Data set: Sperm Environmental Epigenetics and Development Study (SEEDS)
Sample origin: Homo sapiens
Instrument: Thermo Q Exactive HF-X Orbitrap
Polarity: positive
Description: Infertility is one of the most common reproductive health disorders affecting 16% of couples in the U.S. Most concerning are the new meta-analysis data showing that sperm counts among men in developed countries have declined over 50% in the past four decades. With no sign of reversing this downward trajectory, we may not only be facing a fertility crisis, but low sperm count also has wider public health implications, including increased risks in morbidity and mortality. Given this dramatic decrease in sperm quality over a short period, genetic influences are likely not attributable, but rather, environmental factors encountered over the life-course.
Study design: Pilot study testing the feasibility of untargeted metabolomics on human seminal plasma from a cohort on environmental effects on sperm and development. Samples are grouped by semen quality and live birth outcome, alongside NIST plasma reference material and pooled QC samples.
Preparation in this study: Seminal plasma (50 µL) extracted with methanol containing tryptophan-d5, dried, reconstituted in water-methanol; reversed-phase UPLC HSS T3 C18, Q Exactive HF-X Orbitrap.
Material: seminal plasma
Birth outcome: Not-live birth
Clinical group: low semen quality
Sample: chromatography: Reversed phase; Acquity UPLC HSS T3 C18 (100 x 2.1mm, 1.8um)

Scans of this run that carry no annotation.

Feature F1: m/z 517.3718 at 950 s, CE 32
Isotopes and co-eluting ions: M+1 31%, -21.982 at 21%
strong (>30%): 517.3748
weak (<5%): 80.9479 122.0608

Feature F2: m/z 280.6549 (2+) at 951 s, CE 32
strong (>30%): 280.6549 148.5321 157.5378 184.0736
medium (5-30%): 129.5246 104.1071 164.5470 112.9914 271.6502 240.1014 321.2117 299.0617 150.0271 208.8831

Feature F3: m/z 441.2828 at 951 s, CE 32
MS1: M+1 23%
strong (>30%): 441.2891
weak (<5%): 80.9481 315.1559 111.0047

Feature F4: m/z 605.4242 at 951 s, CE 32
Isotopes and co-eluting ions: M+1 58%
strong (>30%): 605.4172
weak (<5%): 104.1075 262.0455 95.0858 80.9482 111.1181 177.8167 162.2079 263.2322

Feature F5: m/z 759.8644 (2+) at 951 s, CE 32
strong (>30%): 598.8912 599.8921
medium (5-30%): 439.9153 757.8662 596.8973 920.8344 453.9288 405.8749 435.9213 597.9001 600.8904 437.9188 584.8953 440.9135

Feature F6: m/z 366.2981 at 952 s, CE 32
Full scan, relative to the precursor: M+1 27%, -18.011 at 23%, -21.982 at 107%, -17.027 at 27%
strong (>30%): 366.3020 337.9346
medium (5-30%): 219.8698 319.9218 221.8827 338.9335 80.9482 220.8795 202.8745 138.0557 218.8687 203.8677

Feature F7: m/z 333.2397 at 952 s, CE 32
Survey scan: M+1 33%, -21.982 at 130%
strong (>30%): 333.2438 218.8674
medium (5-30%): 220.8857 202.8746 80.9479 270.9704 301.1476
weak (<5%): 98.9839 51.9822

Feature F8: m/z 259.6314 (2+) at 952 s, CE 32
strong (>30%): 245.0509 215.0403 475.2155
medium (5-30%): 213.9599 219.8759 457.2054 203.9374 185.0279 185.9276 231.9702 197.0301 136.9307 246.0531 168.9245

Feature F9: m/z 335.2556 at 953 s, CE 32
strong (>30%): 335.2592
medium (5-30%): 303.1419 80.9475 253.0889 91.0541 303.2257 216.8755 321.1554
weak (<5%): 218.8869 320.9282 95.0846 73.1070

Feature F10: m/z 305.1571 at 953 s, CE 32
strong (>30%): 305.1597 220.8839 218.8682
medium (5-30%): 202.8733 290.9626 219.8758 201.8654 67.9350 203.8794 234.9005 242.9071 51.9403
weak (<5%): 221.8845 216.8897

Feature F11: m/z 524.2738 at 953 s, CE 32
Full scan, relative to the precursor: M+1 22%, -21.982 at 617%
strong (>30%): 463.2202 524.2686 167.9805 184.0731
medium (5-30%): 104.1074 124.9378 185.0773 463.3666 185.9923 80.9487 86.0972
weak (<5%): 481.2278 234.9954 216.9850

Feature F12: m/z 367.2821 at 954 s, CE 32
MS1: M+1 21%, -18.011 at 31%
strong (>30%): 367.2864
medium (5-30%): 338.9301 80.9479
weak (<5%): 302.8007
